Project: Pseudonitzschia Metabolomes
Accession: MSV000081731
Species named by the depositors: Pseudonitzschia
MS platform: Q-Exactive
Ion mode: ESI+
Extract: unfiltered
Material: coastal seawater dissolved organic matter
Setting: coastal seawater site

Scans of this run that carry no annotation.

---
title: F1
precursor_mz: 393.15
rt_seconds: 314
peak_mz: [75.0445, 93.0702, 99.0443, 109.0651, 145.1014, 149.0966, 157.1013, 159.0807, 159.1169, 169.1012, 171.1176, 241.1227, 255.1381, 269.1199, 269.1497, 283.1334, 287.1290, 301.1436, 311.1278, 311.1638, 329.1392, 329.1758, 347.1506, 357.1341, 357.1655, 375.1428, 375.1827, 393.1515]
abundance: [0.20, 0.17, 0.17, 0.22, 0.17, 0.16, 0.18, 0.18, 0.17, 0.15, 0.17, 0.17, 0.21, 0.19, 0.17, 0.35, 0.20, 0.23, 0.19, 0.22, 0.34, 0.18, 0.34, 0.24, 0.17, 0.48, 0.19, 1.00]

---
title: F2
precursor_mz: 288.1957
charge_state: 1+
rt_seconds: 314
peak_mz: [99.0441, 109.0649, 123.0806, 167.1074, 174.1284, 179.1071, 197.1201, 209.1201, 212.1438, 225.1490, 252.1750, 270.1853, 288.1961]
abundance: [0.02, 0.01, 0.01, 0.02, 0.02, 0.01, 0.05, 0.03, 0.36, 0.08, 0.06, 0.11, 1.00]

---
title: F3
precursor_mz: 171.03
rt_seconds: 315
peak_mz: [78.9973, 97.0078, 102.0131, 120.0238, 130.0081, 148.0187]
abundance: [0.10, 0.80, 0.03, 0.46, 0.58, 1.00]

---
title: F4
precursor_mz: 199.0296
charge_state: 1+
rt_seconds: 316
peak_mz: [78.9972, 97.0077, 106.9920, 125.0026, 148.0186, 158.0031, 176.0136]
abundance: [0.04, 0.19, 0.42, 1.00, 0.03, 0.44, 0.28]

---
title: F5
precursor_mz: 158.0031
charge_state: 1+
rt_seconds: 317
peak_mz: [78.9972, 97.0076, 106.9919, 125.0025]
abundance: [0.10, 0.44, 0.48, 1.00]

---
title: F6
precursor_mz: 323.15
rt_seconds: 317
peak_mz: [93.0702, 109.0650, 119.0857, 123.0805, 135.0806, 145.1013, 147.0808, 157.1013, 159.1170, 161.0961, 163.0754, 171.1173, 173.0963, 189.0911, 213.1277, 217.1228, 231.1385, 245.1168, 259.1329, 259.1688, 263.1634, 277.1068, 277.1435, 277.1800, 287.1282, 305.1390, 305.1749, 323.1481]
abundance: [0.15, 0.20, 0.18, 0.17, 0.17, 0.19, 0.16, 0.22, 0.15, 0.22, 0.16, 0.18, 0.18, 0.21, 0.17, 0.23, 0.22, 0.22, 0.32, 0.15, 0.18, 0.15, 0.24, 0.16, 0.22, 0.46, 0.32, 1.00]

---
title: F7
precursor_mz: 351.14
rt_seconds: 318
peak_mz: [109.0651, 117.0701, 119.0857, 145.0652, 145.1014, 157.1017, 159.1176, 161.0965, 163.0760, 171.1170, 173.0601, 173.0966, 174.0678, 191.0705, 213.1269, 241.1235, 245.1166, 259.1334, 269.1189, 269.1516, 287.1282, 287.1645, 305.1383, 315.1223, 315.1593, 333.1341, 333.1703, 351.1429]
abundance: [0.26, 0.24, 0.24, 0.41, 0.21, 0.25, 0.22, 0.21, 0.41, 0.31, 0.36, 0.25, 0.28, 0.31, 0.23, 0.21, 0.23, 0.28, 0.22, 0.21, 0.45, 0.30, 0.38, 0.35, 0.31, 0.45, 0.36, 1.00]

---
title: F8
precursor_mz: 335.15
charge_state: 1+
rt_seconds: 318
peak_mz: [109.0649, 119.0854, 127.0392, 135.0804, 145.1013, 157.1014, 159.1174, 161.0963, 171.1166, 173.0967, 183.1175, 189.1280, 201.1272, 203.1073, 211.1121, 215.1066, 227.1433, 229.1222, 243.1378, 257.1159, 271.1332, 271.1690, 289.1441, 299.1280, 299.1643, 317.1392, 317.1764, 335.1481]
abundance: [0.16, 0.17, 0.55, 0.15, 0.17, 0.19, 0.18, 0.17, 0.19, 0.19, 0.17, 0.14, 0.15, 0.14, 0.15, 0.17, 0.17, 0.25, 0.29, 0.19, 0.38, 0.16, 0.32, 0.24, 0.21, 0.47, 0.25, 1.00]

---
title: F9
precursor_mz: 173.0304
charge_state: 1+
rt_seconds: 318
peak_mz: [99.0033, 122.0193, 132.0037, 150.0143, 173.0303]
abundance: [0.11, 0.65, 0.21, 1.00, 0.03]

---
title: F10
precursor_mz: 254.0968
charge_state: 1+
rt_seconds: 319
peak_mz: [81.0701, 192.0039, 194.1172, 194.9664, 205.1021, 212.9324, 212.9480, 213.0704, 222.0787, 222.1123, 230.9589, 231.0809, 235.9930, 236.0500, 236.1282, 249.0916]
abundance: [0.04, 0.04, 0.04, 0.13, 0.08, 0.06, 0.05, 0.04, 0.03, 0.08, 0.08, 0.07, 0.35, 0.06, 0.11, 1.00]

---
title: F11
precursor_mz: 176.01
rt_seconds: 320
peak_mz: [78.9973, 97.0077, 106.9920, 125.0026, 148.0186, 158.0031, 166.0292, 176.0136]
abundance: [0.05, 0.25, 0.39, 1.00, 0.07, 0.23, 0.05, 0.15]

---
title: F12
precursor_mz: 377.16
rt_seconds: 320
peak_mz: [95.0494, 107.0858, 109.0651, 133.1016, 135.0806, 143.0863, 145.1016, 147.0807, 157.1017, 183.1175, 187.1118, 189.0917, 203.1072, 225.1285, 227.1075, 243.1389, 253.1230, 267.1393, 269.1543, 271.1342, 285.1493, 295.1337, 313.1440, 331.1549, 341.1397, 359.1502, 359.1900, 377.1602]
abundance: [0.12, 0.12, 0.12, 0.11, 0.12, 0.11, 0.13, 0.11, 0.13, 0.12, 0.11, 0.12, 0.10, 0.11, 0.10, 0.12, 0.11, 0.17, 0.11, 0.13, 0.17, 0.13, 0.30, 0.20, 0.25, 0.35, 0.11, 1.00]
